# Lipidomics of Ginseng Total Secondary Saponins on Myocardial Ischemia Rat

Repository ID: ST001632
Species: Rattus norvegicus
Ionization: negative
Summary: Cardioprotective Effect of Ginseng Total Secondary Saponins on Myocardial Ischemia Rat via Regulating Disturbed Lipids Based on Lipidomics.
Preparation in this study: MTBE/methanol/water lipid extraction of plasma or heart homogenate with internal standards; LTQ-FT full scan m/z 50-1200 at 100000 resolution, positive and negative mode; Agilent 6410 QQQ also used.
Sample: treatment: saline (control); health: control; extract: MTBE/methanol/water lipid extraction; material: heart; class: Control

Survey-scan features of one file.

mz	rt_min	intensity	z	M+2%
1052.769	13.79	2.9e3	-	-
785.514	13.79	1.8e3	-	-
830.561	13.79	1.7e3	-	-
828.555	13.81	1.0e4	-	-
993.718	13.81	9.6e3	1	29
1026.754	13.81	3.2e3	1	-
991.783	13.81	2.6e3	-	-
705.511	13.81	1.9e3	-	-
717.477	13.81	1.5e3	-	-
861.712	13.83	5.6e3	1	-
834.528	13.83	3.6e3	-	-
939.642	13.83	3.5e3	-	-
966.662	13.83	2.1e3	1	-
898.580	13.83	1.6e3	-	-
941.640	13.83	1.5e3	-	-
1009.683	13.84	6.9e3	1	-
791.491	13.84	4.9e3	1	-
838.594	13.84	4.2e3	-	-
852.649	13.84	2.1e3	1	-
716.474	13.86	7.5e3	-	-
712.646	13.86	5.7e3	1	-
957.669	13.86	3.3e3	1	-
436.853	13.86	3.0e3	-	-
733.543	13.86	1.4e3	-	-
724.647	13.88	3.8e3	-	-
1077.671	13.88	1.9e3	-	-
826.538	13.88	1.6e3	-	-
855.581	13.88	8.8e2	-	-
710.630	13.90	1.1e4	1	-
814.633	13.90	6.2e3	1	-
829.559	13.90	4.4e3	-	-
713.573	13.90	3.4e3	-	-
928.799	13.90	3.4e3	-	-
707.619	13.90	2.5e3	-	-
734.611	13.90	1.7e3	-	-
723.626	13.90	1.4e3	-	-
688.605	13.92	4.6e3	-	-
763.603	13.92	3.1e3	-	-
664.625	13.92	2.8e3	-	-
736.480	13.94	3.3e3	-	-
1046.774	13.94	3.2e3	-	-
976.739	13.94	2.9e3	-	-
832.610	13.94	2.6e3	-	-
890.686	13.95	8.3e3	1	-
916.703	13.95	7.4e3	1	-
1002.755	13.95	3.5e3	1	-
940.646	13.95	2.5e3	-	-
837.481	13.95	1.4e3	-	-
978.755	13.99	4.6e3	-	-
944.705	14.01	2.8e3	-	-
805.410	14.01	2.7e3	-	-
717.477	14.01	1.3e3	-	-
952.740	14.03	3.4e3	-	-
836.566	14.03	1.4e3	-	-
969.718	14.04	9.0e3	1	-
815.506	14.06	2.0e3	-	-
1096.759	14.08	5.5e3	1	-
702.621	14.08	4.3e3	-	-
923.508	14.08	2.4e3	-	-
733.646	14.10	6.8e3	1	-
830.611	14.10	5.7e3	1	-
1023.698	14.10	4.9e3	-	-
995.734	14.10	4.4e3	1	-
720.631	14.10	4.1e3	1	-
834.528	14.10	3.2e3	-	-
748.626	14.10	2.1e3	-	-
810.527	14.10	2.0e3	-	-
738.661	14.10	1.8e3	-	-
894.548	14.10	1.4e3	-	-
896.637	14.12	6.7e3	1	-
778.597	14.12	3.0e3	-	-
964.626	14.12	2.8e3	-	-
785.515	14.12	2.0e3	-	-
1054.786	14.14	6.6e3	1	-
858.527	14.14	2.1e3	-	-
696.652	14.21	3.5e3	-	-
1100.276	14.23	2.7e3	-	-
828.580	14.24	1.4e3	-	-
776.638	14.26	3.4e3	-	-
836.563	14.26	1.5e3	-	-
954.755	14.28	8.7e3	1	-
725.641	14.28	3.7e3	-	-
1072.759	14.30	3.6e3	-	-
662.646	14.30	1.9e3	-	-
940.647	14.30	1.5e3	-	-
985.749	14.34	4.7e3	-	-
966.664	14.34	2.7e3	-	-
1030.788	14.35	6.0e3	1	-
1011.766	14.35	5.5e3	1	-
784.512	14.35	3.1e3	-	-
956.763	14.37	2.3e3	-	-
858.528	14.37	1.3e3	-	-
802.561	14.41	3.2e3	-	-
1048.760	14.41	3.1e3	1	-
1057.806	14.43	7.3e3	-	-
1056.803	14.43	6.7e3	-	-
885.468	14.43	3.3e3	-	-
927.682	14.45	1.0e3	-	-
836.567	14.46	1.5e3	-	-
418.293	14.46	1.3e3	-	-
